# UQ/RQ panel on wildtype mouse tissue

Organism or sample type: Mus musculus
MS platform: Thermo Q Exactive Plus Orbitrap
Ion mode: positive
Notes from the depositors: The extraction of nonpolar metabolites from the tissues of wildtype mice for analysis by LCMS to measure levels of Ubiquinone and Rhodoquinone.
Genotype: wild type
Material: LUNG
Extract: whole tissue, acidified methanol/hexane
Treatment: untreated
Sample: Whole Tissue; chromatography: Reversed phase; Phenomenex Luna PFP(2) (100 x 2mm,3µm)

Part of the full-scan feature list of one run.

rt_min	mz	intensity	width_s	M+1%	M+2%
4.49	800.650	6.2e4	5	78	-
4.49	954.768	5.9e4	2	-	-
4.49	717.525	5.0e4	4	-	-
4.49	774.590	4.4e4	5	-	-
4.50	810.688	7.8e5	3	54	25
4.50	784.672	6.5e5	3	52	18
4.50	806.652	4.8e5	3	48	-
4.50	897.743	1.5e5	6	55	-
4.50	817.469	1.4e5	4	42	15
4.50	608.526	1.4e5	2	-	-
4.50	730.422	1.3e5	91	-	-
4.50	677.493	1.2e5	4	-	-
4.50	894.741	7.3e4	3	-	-
4.50	857.659	6.1e4	6	-	-
4.50	884.692	6.0e4	20	-	-
4.50	822.608	5.8e4	4	-	-
4.50	907.672	5.8e4	8	-	-
4.50	933.695	5.3e4	30	-	-
4.50	604.608	5.1e4	3	-	-
4.50	775.562	5.0e4	6	73	85
4.50	861.634	4.7e4	4	-	-
4.50	771.621	4.4e4	9	-	-
4.51	641.516	1.9e6	2	46	15
4.51	617.516	1.5e6	2	45	11
4.51	658.543	6.6e5	3	-	-
4.51	832.665	6.1e5	4	50	-
4.51	667.531	4.5e5	2	47	17
4.51	691.514	3.5e5	4	46	-
4.51	792.678	3.3e5	3	54	-
4.51	603.531	2.9e5	7	38	16
4.51	766.659	2.9e5	3	46	-
4.51	835.582	2.7e5	2	59	24
4.51	639.498	2.2e5	2	-	-
4.51	634.545	2.1e5	3	49	-
4.51	768.535	2.0e5	2	-	-
4.51	684.556	1.9e5	3	-	-
4.51	895.731	1.9e5	5	73	-
4.51	740.496	1.6e5	2	-	-
4.51	613.484	1.6e5	2	48	-
4.51	615.584	1.6e5	6	44	-
4.51	601.524	1.6e5	4	-	-
4.51	685.565	1.5e5	4	-	-
4.51	834.692	1.4e5	4	-	-
4.51	921.748	1.3e5	4	58	-
4.51	749.519	1.3e5	4	54	-
4.51	869.713	1.2e5	5	71	-
4.51	624.504	1.2e5	2	-	-
4.51	630.632	1.0e5	4	-	-
4.51	913.728	9.8e4	7	-	-
4.51	915.702	9.7e4	4	-	-
4.51	871.722	9.1e4	6	-	-
4.51	867.711	9.0e4	6	73	-
4.51	690.508	8.6e4	2	-	-
4.51	917.701	8.1e4	6	-	-
4.51	757.617	8.0e4	4	-	-
4.51	760.583	8.0e4	6	-	-
4.51	923.775	7.7e4	5	72	-
4.51	794.697	7.6e4	5	-	-
4.51	762.569	7.5e4	4	-	-
4.51	713.445	7.4e4	28	-	-
4.51	683.538	7.2e4	2	-	-
4.51	891.695	6.6e4	6	-	-
4.51	761.587	6.4e4	5	-	-
4.51	848.630	6.3e4	6	-	-
4.51	939.738	6.3e4	4	-	-
4.51	755.581	6.3e4	2	-	-
4.51	843.679	6.2e4	7	-	-
4.51	657.511	5.8e4	6	-	-
4.51	914.742	5.6e4	8	-	-
4.51	918.719	5.5e4	7	-	-
4.51	738.494	5.5e4	2	-	-
4.51	927.724	5.4e4	9	61	66
4.51	859.692	5.3e4	9	-	-
4.51	841.678	5.2e4	7	-	-
4.51	901.691	5.0e4	6	-	-
4.51	673.479	5.0e4	4	-	-
4.51	693.463	4.9e4	7	29	-
4.51	916.684	4.6e4	5	-	-
4.51	842.673	4.5e4	9	-	-
4.51	855.630	4.5e4	2	-	-
4.51	788.516	4.5e4	3	-	-
4.51	899.726	4.4e4	6	-	-
4.51	712.459	4.4e4	3	-	-
4.51	839.661	4.4e4	7	-	-
4.51	645.552	4.4e4	4	-	-
4.51	713.580	4.3e4	7	-	-
4.51	747.513	4.2e4	12	-	-
4.51	629.562	4.1e4	3	-	-
4.51	721.480	4.1e4	4	-	-
4.51	853.734	4.1e4	7	-	-
4.51	965.710	4.0e4	4	-	-
4.51	851.576	4.0e4	3	-	-
4.51	931.681	4.0e4	7	-	-
4.51	951.670	4.0e4	23	-	-
4.51	823.625	3.9e4	2	-	-
4.52	705.527	2.1e5	4	-	-
4.52	941.707	1.9e5	4	65	-
4.52	967.722	1.6e5	2	64	-
4.52	910.718	9.5e4	7	-	-
4.52	919.727	9.4e4	6	77	-
4.52	719.545	9.3e4	6	46	-
4.52	706.522	9.0e4	4	-	-
4.52	912.725	7.4e4	8	-	-
4.52	814.656	6.0e4	14	-	-
4.52	788.640	5.2e4	5	-	-
4.52	852.718	5.0e4	6	-	-
4.52	925.728	4.1e4	8	-	-
4.52	809.550	3.9e4	5	-	-
4.53	936.751	3.2e5	3	74	-
4.53	962.776	2.1e5	2	64	32
4.53	687.569	1.4e5	6	-	-
4.53	607.392	1.3e5	2	45	-
4.53	812.516	9.0e4	6	48	-
4.53	957.689	6.2e4	5	-	-
4.53	652.448	6.1e4	2	-	-
4.53	616.584	5.8e4	7	-	-
4.53	983.702	4.8e4	4	-	-
4.53	886.711	4.5e4	23	-	-
4.53	711.576	4.1e4	6	-	-
4.54	700.575	2.6e5	4	51	-
4.54	660.554	1.6e5	5	-	-
4.54	758.583	1.2e5	6	-	-
4.54	715.600	9.6e4	6	-	-
4.54	773.596	7.1e4	6	-	-
4.54	728.605	6.6e4	3	-	-
4.54	858.670	6.4e4	16	-	-
4.54	712.577	5.1e4	6	-	-
4.54	716.592	5.0e4	2	-	-
4.54	741.610	3.9e4	6	-	-
4.55	610.632	1.9e5	3	-	-
4.55	714.589	1.3e5	6	-	-
4.55	772.602	1.0e5	6	-	-
4.55	624.606	9.2e4	4	40	-
4.55	980.282	5.4e4	5	98	91
4.55	866.727	4.4e4	10	-	-
4.55	780.684	4.2e4	9	-	-
4.55	770.619	4.1e4	14	-	-
4.56	607.471	9.2e4	5	-	-
4.56	786.606	7.5e4	6	-	-
4.56	679.446	6.0e4	4	-	-
4.56	764.675	4.4e4	7	48	-
4.56	820.682	4.1e4	7	-	-
4.56	605.403	4.0e4	10	-	-
4.57	939.836	2.0e5	4	61	-
4.57	687.388	5.9e4	6	-	-
4.57	608.492	4.9e4	4	54	-
4.58	961.808	1.1e5	4	65	-
4.58	709.504	5.1e4	4	-	-
4.58	631.571	4.3e4	4	-	-
4.59	647.462	2.0e5	3	48	-
4.60	657.500	5.5e4	6	-	-
4.60	822.714	4.1e4	7	-	-
4.60	664.613	3.9e4	6	-	-
4.61	644.597	9.6e4	6	-	-
4.61	752.507	4.6e4	4	-	-
4.63	916.748	6.1e4	4	-	-
4.63	615.494	4.9e4	3	-	-
4.63	728.608	4.7e4	5	-	-
4.64	778.687	5.6e4	6	46	-
4.64	936.732	4.0e4	6	-	-
4.65	924.271	1.6e5	2	85	84
4.65	618.572	6.8e4	3	37	-
4.65	629.568	5.9e4	3	-	-
4.66	623.387	7.9e5	2	41	21
4.66	724.505	2.1e5	3	49	-
4.66	696.475	1.7e5	2	41	-
4.66	679.449	1.1e5	4	-	-
4.66	906.728	7.8e4	7	-	-
4.66	872.729	5.7e4	4	69	-
4.66	676.616	4.7e4	6	-	-
4.67	907.713	7.7e4	4	-	-
4.67	791.544	6.1e4	21	-	-
4.67	766.531	5.8e4	7	-	-
4.67	934.733	5.8e4	7	-	-
4.67	721.502	5.2e4	5	-	-
4.67	621.433	4.8e4	12	-	-
4.68	663.455	2.3e7	4	46	11
4.68	680.481	7.8e6	4	46	12
4.68	708.511	5.6e6	6	49	13
4.68	736.543	2.5e6	4	51	15
4.68	750.522	8.3e5	6	51	27
4.68	607.391	7.1e5	3	43	11
4.68	762.557	4.0e5	4	57	28
4.68	792.600	2.6e5	4	61	-
4.68	836.568	2.3e5	4	60	-
4.68	807.405	1.8e5	3	70	-
4.68	663.689	1.4e5	4	47	-
4.68	722.515	1.3e5	4	-	-
4.68	806.406	1.1e5	3	-	-
4.68	796.376	7.2e4	3	-	-
4.68	774.567	7.1e4	4	-	-
4.68	663.755	5.6e4	3	-	-
4.68	835.563	4.9e4	6	-	-
4.68	809.383	4.4e4	2	-	-
4.69	685.437	2.0e6	4	49	11
4.69	701.410	1.6e6	3	46	18
4.69	812.700	2.8e5	5	-	-
4.69	726.461	2.6e5	6	46	15
4.69	773.442	2.4e5	62	-	-
4.69	834.692	1.9e5	7	-	-
4.69	642.371	1.7e5	99	-	-
4.69	732.940	1.6e5	3	56	-
4.69	663.220	1.5e5	4	47	-
4.69	975.770	1.4e5	4	69	-
4.69	813.713	1.3e5	5	-	-
4.69	797.380	1.3e5	3	-	-
4.69	798.372	1.1e5	4	61	35
4.69	892.696	8.2e4	6	-	-
4.69	704.406	7.9e4	4	-	-
4.69	614.625	7.4e4	20	-	-
4.69	766.380	7.4e4	3	53	-
4.69	850.656	6.8e4	3	-	-
4.69	775.565	6.7e4	6	63	48
4.69	861.498	6.2e4	21	-	-
4.69	819.595	5.7e4	6	-	-
4.69	706.499	5.5e4	4	-	-
4.69	879.585	5.5e4	25	-	-
4.69	838.588	5.3e4	6	-	-
4.69	611.355	5.2e4	97	-	-
4.69	663.153	5.1e4	3	50	-
4.69	795.706	5.1e4	6	-	-
4.69	626.398	4.6e4	24	32	-
4.69	752.952	4.3e4	2	-	-
4.69	691.912	4.1e4	2	-	-
4.70	729.419	3.3e5	93	-	-
4.70	731.499	1.7e5	4	60	-
4.70	817.457	1.4e5	36	47	-
4.70	861.643	5.1e4	7	-	-
4.70	910.710	5.1e4	5	-	-
4.70	863.617	4.9e4	26	56	-
4.71	674.507	4.5e4	2	-	-
4.71	908.720	4.4e4	7	-	-
4.72	828.693	4.3e4	10	-	-
4.74	690.629	6.9e4	6	49	-
4.75	728.586	7.6e4	4	-	-
4.75	733.537	4.0e4	4	53	-
4.78	646.614	1.2e6	4	46	12
4.78	628.604	8.5e5	3	49	15
4.78	668.596	2.5e5	3	45	-
4.78	855.673	5.2e4	4	84	-
4.78	608.504	5.2e4	5	37	15
4.78	678.574	4.2e4	4	-	-
4.79	666.641	1.5e5	5	48	-
4.79	739.506	4.7e4	4	71	39
4.79	738.511	4.2e4	6	-	-
4.79	616.578	4.1e4	7	-	-
4.82	620.600	1.8e5	6	46	13
4.82	602.587	1.3e5	9	-	-
4.82	722.504	4.5e4	38	45	-
4.83	774.445	8.6e4	66	35	-
4.83	687.387	5.5e4	10	-	-
4.83	907.671	5.3e4	4	-	-
4.83	655.381	5.0e4	94	-	-
4.83	861.497	4.4e4	22	-	-
4.83	640.630	4.2e4	5	-	-
4.84	769.594	6.7e4	4	67	-
4.84	764.645	6.5e4	4	45	-
4.84	704.641	5.6e4	4	45	-
4.84	790.663	5.4e4	3	52	-
4.84	795.609	4.8e4	4	-	-
4.88	756.619	4.4e4	4	-	-
4.88	777.548	4.4e4	2	-	-
4.88	980.280	4.1e4	12	-	-
4.89	607.530	4.2e4	4	-	-
4.90	998.291	6.7e4	3	74	-
4.91	660.615	8.2e4	5	51	16
4.93	634.617	1.1e5	6	42	-
4.93	616.596	8.9e4	9	45	-
4.93	706.599	7.9e4	3	48	-
4.93	727.525	7.7e4	4	44	24
4.93	711.555	5.0e4	4	43	-
4.93	675.497	4.6e4	7	40	-
4.94	701.513	1.3e5	4	48	23
4.94	680.585	1.2e5	4	47	16
4.94	685.539	6.5e4	4	65	21
4.94	608.602	6.5e4	7	53	-
4.94	647.461	5.6e4	6	52	-
4.95	750.406	5.5e4	4	49	48
4.95	647.467	5.0e4	6	59	-
4.97	610.186	2.6e6	3	59	44
4.97	886.743	9.3e4	9	-	-
4.97	643.366	6.6e4	87	-	-
4.97	938.761	5.5e4	15	-	-
4.97	621.430	4.9e4	14	-	-
4.97	851.727	4.3e4	6	80	-
4.98	631.115	3.8e5	3	59	55
4.98	912.744	1.2e5	12	-	-
4.98	907.669	8.5e4	7	-	-
4.98	865.690	7.2e4	8	-	-
4.98	860.738	6.4e4	8	-	-
4.98	687.388	6.1e4	64	26	-
4.98	927.712	5.0e4	4	73	-
4.98	939.744	4.8e4	18	-	-
4.98	889.668	4.4e4	7	-	-
4.98	825.701	4.4e4	6	69	-
4.98	858.701	4.2e4	6	-	-
4.99	797.638	5.5e4	4	54	-
4.99	621.544	4.6e4	5	-	-
4.99	681.493	4.2e4	6	-	-
5.01	612.611	1.7e5	103	42	-
5.01	686.581	6.0e4	3	58	-
5.01	881.656	5.8e4	13	-	-
5.01	787.589	4.6e4	5	-	-
5.01	925.681	4.3e4	7	78	-
5.01	899.685	4.2e4	4	52	70
5.02	648.630	1.9e6	6	45	12
5.02	630.620	1.2e6	6	45	14
5.02	603.524	4.8e5	15	40	15
5.02	670.612	1.8e5	7	46	10
5.02	741.527	8.5e4	4	74	-
5.02	751.556	5.8e4	6	-	-
5.02	936.737	5.6e4	10	-	-
5.02	771.620	5.3e4	6	60	-
5.02	740.524	5.0e4	5	-	-
5.02	766.657	4.6e4	6	55	-
5.02	674.637	4.4e4	6	-	-
5.02	908.676	4.4e4	10	-	-
5.02	750.544	4.3e4	6	-	-
5.03	638.660	8.7e4	15	44	-
5.03	731.421	4.8e4	57	-	-
5.03	861.472	4.4e4	6	-	-
5.03	652.636	4.4e4	16	-	-
5.04	610.627	3.3e5	15	42	-
5.04	943.730	4.4e4	15	-	-
5.06	622.615	5.4e5	4	46	-
5.06	604.604	3.5e5	5	49	13
5.06	633.638	4.5e4	7	-	-
5.07	644.597	6.9e4	5	42	21
5.08	734.630	8.4e4	4	46	-
5.08	755.555	7.2e4	3	55	-
5.08	941.731	6.8e4	10	54	-
5.08	820.714	6.1e4	3	-	-
5.08	857.667	5.7e4	18	-	-
5.09	793.687	7.0e5	3	63	19
5.09	713.567	1.7e5	3	46	-
5.09	729.543	1.3e5	4	49	32
5.09	883.682	1.1e5	18	-	-
5.09	913.739	7.8e4	12	-	-
5.09	739.585	7.3e4	3	-	-
5.09	713.440	4.3e4	6	-	-
5.10	893.720	2.8e5	9	63	-
5.10	867.707	2.6e5	8	58	-
5.10	708.615	1.8e5	3	44	16
5.10	841.693	1.7e5	9	58	-
5.10	919.734	1.6e5	8	61	-
5.10	910.721	9.3e4	10	-	-
5.10	884.702	8.0e4	14	-	-
5.10	815.681	5.8e4	9	72	-
5.10	687.555	5.6e4	6	-	-
5.10	940.759	4.8e4	9	-	-
5.11	915.701	1.2e5	5	60	-
5.11	839.675	1.0e5	9	-	-
5.11	966.770	4.8e4	4	-	-
5.11	931.682	4.8e4	10	-	-
5.11	890.765	4.1e4	3	-	-
5.15	650.645	2.1e5	6	46	14
5.15	703.531	7.0e4	6	59	-
5.15	840.683	6.3e4	10	-	-
5.15	682.600	5.9e4	6	-	-
5.16	888.769	1.9e5	9	-	-
5.16	862.753	1.5e5	10	-	-
5.16	865.688	1.1e5	9	62	-
5.16	853.738	1.1e5	6	64	-
5.16	891.699	1.1e5	19	69	-
5.16	860.740	1.1e5	9	59	-
5.16	886.751	1.0e5	7	-	-
5.16	836.734	8.2e4	12	-	-
5.16	992.777	5.9e4	3	-	-
5.16	940.783	5.8e4	4	-	-
5.16	827.727	5.4e4	9	59	-
5.16	813.659	4.5e4	9	80	-
5.17	914.777	1.2e5	9	-	-
5.17	912.758	9.6e4	5	-	-
5.17	834.724	7.0e4	7	61	-
5.17	939.768	5.7e4	10	-	-
5.18	913.754	1.1e5	6	-	-
5.18	917.716	9.2e4	24	-	-
5.20	887.753	7.5e4	12	-	-
5.20	709.510	5.5e4	69	-	-
5.21	624.632	7.1e4	6	39	-
5.21	906.795	4.7e4	6	-	-
5.22	882.679	4.6e4	6	-	-
5.22	927.711	3.9e4	10	-	-
5.23	943.747	6.2e4	12	66	53
5.24	636.631	2.3e5	6	46	-
5.24	618.620	1.5e5	6	45	19
5.24	912.745	8.9e4	2	-	-
5.24	942.760	6.5e4	9	-	-
5.24	963.677	4.8e4	7	-	-
5.26	639.661	4.0e4	15	-	-
5.28	838.759	1.1e5	2	-	-
5.28	839.750	5.5e4	4	-	-
5.29	864.769	2.6e5	9	-	-
5.29	885.696	1.8e5	15	-	-
5.29	865.788	1.3e5	3	-	-
5.29	886.712	1.1e5	2	-	-
5.29	859.689	7.0e4	13	-	-
5.29	936.731	4.3e4	6	-	-
5.29	829.748	4.1e4	7	-	-
5.30	866.761	5.5e4	3	-	-
